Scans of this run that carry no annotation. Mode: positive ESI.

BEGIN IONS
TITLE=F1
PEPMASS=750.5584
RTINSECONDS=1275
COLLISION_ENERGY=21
88.1120 999
89.1154 314
123.0243 170
308.7371 185
472.7949 187
518.4000 180
END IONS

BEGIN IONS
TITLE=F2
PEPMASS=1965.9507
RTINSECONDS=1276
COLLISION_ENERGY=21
154.8300 598
190.1391 619
395.4397 716
540.0552 745
698.6260 685
1089.5229 632
1553.8729 741
1799.7838 999
1864.5416 635
END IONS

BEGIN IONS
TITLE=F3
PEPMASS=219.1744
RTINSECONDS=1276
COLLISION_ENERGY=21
72.0810 25
107.0322 26
122.1046 24
158.2040 24
219.1743 999
END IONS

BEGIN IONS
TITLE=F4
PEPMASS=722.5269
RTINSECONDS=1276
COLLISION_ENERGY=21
143.8281 22
146.0100 20
154.0435 24
193.1347 23
195.0971 23
206.1664 22
213.0315 22
218.8213 25
243.9914 21
435.4714 23
495.2654 91
541.4077 30
551.3279 200
607.3912 242
608.3909 21
663.4545 261
722.5266 999
END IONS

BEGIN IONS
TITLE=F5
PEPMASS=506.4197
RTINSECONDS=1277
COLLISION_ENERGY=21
203.0850 999
241.0287 230
288.9981 234
340.6827 204
END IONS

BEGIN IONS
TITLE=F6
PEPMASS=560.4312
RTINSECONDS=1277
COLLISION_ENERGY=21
116.0827 445
120.0105 426
158.9639 663
168.9300 449
170.1540 999
183.0149 401
226.9095 388
233.7549 439
379.1967 438
548.8670 442
END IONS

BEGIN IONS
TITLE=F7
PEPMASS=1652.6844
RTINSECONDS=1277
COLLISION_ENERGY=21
187.4911 791
209.6362 951
371.5540 999
434.3534 827
582.1960 819
611.8753 843
828.4644 946
930.9847 939
974.0419 795
END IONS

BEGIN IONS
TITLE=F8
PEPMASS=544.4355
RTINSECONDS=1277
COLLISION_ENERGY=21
59.0341 733
60.9042 716
70.0690 611
216.9451 751
406.2053 780
491.9167 999
END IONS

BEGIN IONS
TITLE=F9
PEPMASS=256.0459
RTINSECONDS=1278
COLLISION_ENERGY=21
125.1072 130
157.0793 85
194.0091 579
256.0459 999
END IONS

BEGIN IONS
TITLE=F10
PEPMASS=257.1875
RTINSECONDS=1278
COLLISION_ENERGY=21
88.0758 10
194.0095 13
195.0130 26
196.0061 12
236.9519 9
257.1876 999
END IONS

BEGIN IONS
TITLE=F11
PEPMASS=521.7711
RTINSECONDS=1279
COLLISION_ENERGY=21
58.0333 106
88.1123 135
89.8838 127
90.9785 111
172.1844 142
330.8450 999
354.0551 107
380.1288 105
494.8293 114
521.7720 454
END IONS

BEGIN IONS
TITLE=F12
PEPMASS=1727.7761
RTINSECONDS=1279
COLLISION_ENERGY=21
205.1479 831
208.5834 696
220.5506 865
237.5161 754
374.5247 879
463.5419 703
1083.9412 999
1256.8147 802
1619.5060 828
1637.2125 836
END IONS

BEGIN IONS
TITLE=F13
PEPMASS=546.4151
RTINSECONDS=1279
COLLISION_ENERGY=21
81.9827 469
88.1124 455
156.1382 999
158.0175 504
200.9143 452
288.0600 530
344.2687 518
END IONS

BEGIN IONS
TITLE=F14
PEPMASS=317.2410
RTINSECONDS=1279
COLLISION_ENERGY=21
77.1105 92
102.1277 999
111.8720 88
122.1662 86
181.1505 88
201.0528 100
233.9595 100
262.8399 86
310.2347 100
END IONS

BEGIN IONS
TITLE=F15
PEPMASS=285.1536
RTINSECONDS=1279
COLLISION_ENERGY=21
103.0508 85
116.9662 454
144.1116 66
159.0129 593
180.9604 73
187.8661 74
201.0599 441
225.0599 73
241.0910 171
243.1071 743
245.0630 75
285.1537 999
END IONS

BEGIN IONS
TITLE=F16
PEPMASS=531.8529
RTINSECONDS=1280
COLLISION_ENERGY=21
62.3621 366
67.3848 383
82.1064 334
94.5731 319
97.5479 333
103.1720 329
103.7583 327
134.6228 372
142.1227 999
149.5737 362
161.3967 346
193.6612 373
203.4165 335
226.0850 324
240.6107 363
END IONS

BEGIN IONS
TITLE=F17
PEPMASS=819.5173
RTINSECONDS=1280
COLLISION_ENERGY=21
123.0221 538
129.8796 463
156.1748 999
196.8832 443
283.8798 581
563.3706 594
END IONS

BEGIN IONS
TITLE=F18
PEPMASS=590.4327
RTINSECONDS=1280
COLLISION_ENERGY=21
82.9311 124
102.1276 999
108.9504 130
114.8454 130
147.9741 124
160.0370 142
162.9126 131
248.0249 141
330.8452 256
481.7536 128
562.6883 140
590.4304 249
END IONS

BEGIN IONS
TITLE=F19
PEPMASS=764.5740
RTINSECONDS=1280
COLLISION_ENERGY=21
102.1277 999
764.5741 386
END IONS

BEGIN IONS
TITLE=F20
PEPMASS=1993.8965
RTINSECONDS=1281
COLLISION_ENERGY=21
198.3327 720
275.4760 712
326.9383 771
385.2316 730
1365.5090 905
1946.8651 999
END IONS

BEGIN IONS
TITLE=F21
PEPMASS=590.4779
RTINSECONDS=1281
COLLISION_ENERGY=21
71.0389 150
102.1277 999
141.1583 145
228.8930 157
330.8445 349
417.0425 146
417.4452 164
END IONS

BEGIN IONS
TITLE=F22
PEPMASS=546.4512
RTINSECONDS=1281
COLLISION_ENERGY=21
66.9870 327
148.9907 322
156.1383 999
216.2215 332
351.3937 327
402.0351 364
501.8799 364
END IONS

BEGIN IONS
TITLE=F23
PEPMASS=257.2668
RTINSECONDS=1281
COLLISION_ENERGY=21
74.0547 13
130.9818 11
183.0199 9
188.8765 11
195.0130 46
196.0051 11
257.2668 999
END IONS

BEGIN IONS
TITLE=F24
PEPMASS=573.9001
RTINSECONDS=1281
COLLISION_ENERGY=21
71.0079 792
75.1096 774
109.9093 739
183.7770 959
280.9188 949
295.0886 803
386.8612 861
391.4698 875
429.2849 796
560.9844 999
END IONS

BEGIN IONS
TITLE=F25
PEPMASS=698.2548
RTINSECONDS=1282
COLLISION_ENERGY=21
74.0967 199
93.9016 207
221.0848 310
239.0954 282
369.1206 304
523.5920 212
698.2534 999
END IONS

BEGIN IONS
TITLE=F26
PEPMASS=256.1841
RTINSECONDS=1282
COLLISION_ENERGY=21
125.1070 6
194.0093 41
256.1841 999
END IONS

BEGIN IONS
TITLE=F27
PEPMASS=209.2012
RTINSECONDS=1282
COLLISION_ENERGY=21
149.0233 38
167.0341 8
209.2011 999
END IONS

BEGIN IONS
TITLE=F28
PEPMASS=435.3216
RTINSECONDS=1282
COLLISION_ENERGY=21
87.9532 380
89.9699 354
90.0083 388
95.0740 361
168.1849 368
237.9374 399
365.2227 331
435.3257 999
END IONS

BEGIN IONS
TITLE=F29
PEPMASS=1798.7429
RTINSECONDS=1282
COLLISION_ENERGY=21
200.7160 972
258.5779 864
385.9811 913
405.8865 991
666.8129 865
998.9933 895
1344.3239 999
END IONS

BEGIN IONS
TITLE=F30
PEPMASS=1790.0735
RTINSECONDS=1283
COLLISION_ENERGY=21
171.0743 866
215.7906 882
272.2193 799
412.1563 742
425.1107 913
715.6931 999
938.8898 885
1242.5472 975
1396.2708 875
END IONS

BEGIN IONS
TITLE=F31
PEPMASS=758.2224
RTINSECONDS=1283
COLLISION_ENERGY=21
149.0449 106
158.9642 30
221.0843 108
223.0646 34
225.0430 47
234.9865 36
239.0938 38
281.0505 161
295.1024 47
299.0619 263
341.0186 56
355.0703 58
359.0279 190
388.2333 32
392.7051 29
415.0367 129
429.0883 120
503.1079 138
758.2210 999
END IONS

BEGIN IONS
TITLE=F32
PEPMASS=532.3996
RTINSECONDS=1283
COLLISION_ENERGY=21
142.1227 999
214.9484 305
229.1982 292
466.0488 307
517.5785 302
521.0101 281
END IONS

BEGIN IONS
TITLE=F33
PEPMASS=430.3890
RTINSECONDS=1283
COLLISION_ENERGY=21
60.0809 278
64.9774 130
158.9640 999
229.0615 66
297.3224 75
327.0046 69
393.8376 83
430.3895 135
END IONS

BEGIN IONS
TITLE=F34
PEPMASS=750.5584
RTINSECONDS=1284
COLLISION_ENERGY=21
88.1120 999
750.5583 575
END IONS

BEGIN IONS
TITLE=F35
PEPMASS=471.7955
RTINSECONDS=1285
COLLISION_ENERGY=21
102.1276 999
125.0162 441
202.0889 814
232.0902 447
301.0699 393
413.2646 503
END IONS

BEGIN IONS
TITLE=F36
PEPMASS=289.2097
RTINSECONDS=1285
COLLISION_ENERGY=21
80.0101 95
88.1120 999
99.9417 112
100.0098 119
109.8670 89
202.0656 168
229.0136 101
269.8509 100
END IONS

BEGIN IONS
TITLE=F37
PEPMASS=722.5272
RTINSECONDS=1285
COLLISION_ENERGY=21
95.1192 23
104.0115 28
196.9604 26
369.1903 24
439.2037 25
487.0911 23
495.2657 73
515.5403 27
527.8692 26
551.3281 210
552.3280 26
607.3882 238
608.3986 36
663.4530 305
664.4601 27
720.1783 26
722.5267 999
END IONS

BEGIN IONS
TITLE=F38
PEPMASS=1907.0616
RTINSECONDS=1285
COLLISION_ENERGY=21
175.5894 810
202.0373 812
243.7567 843
306.5433 860
547.1025 784
783.2507 858
854.9786 999
1320.6149 921
END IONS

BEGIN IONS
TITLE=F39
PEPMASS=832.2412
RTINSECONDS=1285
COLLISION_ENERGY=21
149.0453 75
168.1753 81
194.8997 68
221.0841 137
231.9823 82
239.0945 90
281.0514 133
281.9563 75
285.7484 68
299.0627 154
316.8189 63
355.0699 417
429.0903 94
444.5235 80
509.9996 64
588.3055 69
598.9776 70
599.4028 66
832.2408 999
END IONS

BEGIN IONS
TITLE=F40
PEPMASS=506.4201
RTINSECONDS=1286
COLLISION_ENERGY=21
64.0420 865
116.1071 999
153.8409 901
222.1314 936
310.3165 855
379.2178 927
490.8709 914
END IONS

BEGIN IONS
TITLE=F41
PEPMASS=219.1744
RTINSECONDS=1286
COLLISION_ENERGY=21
104.8619 24
120.9139 22
142.1449 20
142.8721 22
219.1742 999
END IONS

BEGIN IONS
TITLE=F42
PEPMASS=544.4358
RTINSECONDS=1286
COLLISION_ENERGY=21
82.9336 641
100.9705 692
154.0649 617
182.8027 694
227.0832 999
406.8683 648
END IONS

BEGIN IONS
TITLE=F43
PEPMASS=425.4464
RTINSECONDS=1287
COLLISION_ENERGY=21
50.9134 146
53.0183 140
133.1167 151
138.1091 187
210.1603 145
338.8039 163
365.7900 999
END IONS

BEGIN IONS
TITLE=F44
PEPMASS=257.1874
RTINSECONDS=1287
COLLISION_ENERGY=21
69.9719 9
72.0477 8
75.0750 9
111.8832 8
130.9040 9
194.0090 9
195.0127 23
215.0749 11
257.1874 999
END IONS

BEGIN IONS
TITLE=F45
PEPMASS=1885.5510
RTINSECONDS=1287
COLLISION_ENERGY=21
160.6438 957
184.6713 794
257.3011 831
287.0985 878
417.2922 702
448.3914 748
600.9844 722
731.7661 803
814.4443 680
827.1638 756
1090.1077 810
1508.7327 745
1663.3496 999
END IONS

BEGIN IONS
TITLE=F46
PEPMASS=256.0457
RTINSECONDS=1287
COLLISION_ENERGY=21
125.1073 77
194.0092 600
256.0460 999
END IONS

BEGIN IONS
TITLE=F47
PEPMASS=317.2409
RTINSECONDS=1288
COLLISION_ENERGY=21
102.1277 999
209.2586 82
217.9768 81
END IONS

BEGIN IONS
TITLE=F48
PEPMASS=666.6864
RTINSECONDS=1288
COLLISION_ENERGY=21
102.1278 999
103.1311 248
191.0793 119
240.8847 124
487.7982 146
504.2946 128
566.5657 208
END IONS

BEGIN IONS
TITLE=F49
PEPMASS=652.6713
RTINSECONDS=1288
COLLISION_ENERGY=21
88.1121 999
178.8974 65
184.8265 71
247.9126 79
303.9284 63
652.6693 262
END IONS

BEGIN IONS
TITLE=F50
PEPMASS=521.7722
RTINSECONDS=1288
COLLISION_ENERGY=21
101.1115 112
180.1751 112
214.0509 106
324.0329 110
330.8448 999
521.7732 369
END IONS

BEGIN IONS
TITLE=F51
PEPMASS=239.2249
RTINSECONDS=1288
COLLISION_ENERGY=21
60.9441 81
89.0599 80
102.1277 999
END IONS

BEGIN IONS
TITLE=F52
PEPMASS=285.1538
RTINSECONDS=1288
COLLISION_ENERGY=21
116.9662 454
128.9568 81
156.9595 85
159.0129 588
199.0447 224
199.9045 88
201.0603 660
241.0914 224
243.1069 892
285.1541 999
END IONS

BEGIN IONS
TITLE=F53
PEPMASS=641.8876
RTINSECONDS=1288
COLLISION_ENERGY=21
102.1276 999
193.2054 661
428.6802 759
539.1927 608
END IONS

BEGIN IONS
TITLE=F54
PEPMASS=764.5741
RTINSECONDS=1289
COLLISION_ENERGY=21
102.1277 999
764.5738 351
END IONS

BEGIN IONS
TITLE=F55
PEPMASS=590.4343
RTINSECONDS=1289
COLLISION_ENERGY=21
63.9713 133
92.0548 129
102.1277 999
122.1047 137
163.1932 133
239.9603 131
282.2857 157
295.1257 137
330.8454 227
590.4290 317
END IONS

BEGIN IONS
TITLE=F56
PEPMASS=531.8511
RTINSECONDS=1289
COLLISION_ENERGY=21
101.8585 246
142.1227 999
507.4757 321
518.3438 288
END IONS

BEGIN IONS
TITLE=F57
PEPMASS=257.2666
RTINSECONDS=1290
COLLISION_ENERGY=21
71.9914 9
96.1298 8
174.0240 11
194.0098 14
195.0132 21
196.0054 12
257.2668 999
END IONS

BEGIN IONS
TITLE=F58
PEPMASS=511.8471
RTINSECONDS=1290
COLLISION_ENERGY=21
58.9248 534
108.9620 565
132.9977 582
133.0857 737
303.0331 640
327.2020 939
334.9391 676
393.7986 632
406.7926 776
469.8001 999
END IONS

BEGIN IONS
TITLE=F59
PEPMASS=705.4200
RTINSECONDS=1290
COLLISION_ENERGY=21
81.8470 869
123.1725 982
128.5885 978
147.3368 952
223.3408 971
345.4694 981
442.4579 999
END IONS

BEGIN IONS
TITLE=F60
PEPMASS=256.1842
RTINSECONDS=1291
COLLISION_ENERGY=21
125.1073 6
174.1058 5
194.0092 40
256.1840 999
END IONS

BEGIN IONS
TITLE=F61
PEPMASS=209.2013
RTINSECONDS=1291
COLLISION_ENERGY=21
149.0233 30
167.0340 6
209.2011 999
END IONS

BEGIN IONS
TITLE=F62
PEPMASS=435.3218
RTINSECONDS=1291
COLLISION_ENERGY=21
63.9973 254
164.1572 244
266.0725 249
293.8354 235
306.1034 238
368.1520 251
431.8918 283
435.3248 999
END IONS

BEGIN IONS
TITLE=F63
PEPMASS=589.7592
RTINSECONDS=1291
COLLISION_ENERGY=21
77.9329 179
102.1277 999
211.1870 176
330.8447 859
589.7599 525
END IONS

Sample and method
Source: Homo sapiens; human cytomegalovirus
Instrument: Thermo Orbitrap Exploris 240
Time: 72 hours post infection
Strain: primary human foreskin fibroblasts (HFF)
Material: cultured primary fibroblast cells
Treatment: HCMV infection with vehicle (water)
Method: positive mode, reversed phase C18
This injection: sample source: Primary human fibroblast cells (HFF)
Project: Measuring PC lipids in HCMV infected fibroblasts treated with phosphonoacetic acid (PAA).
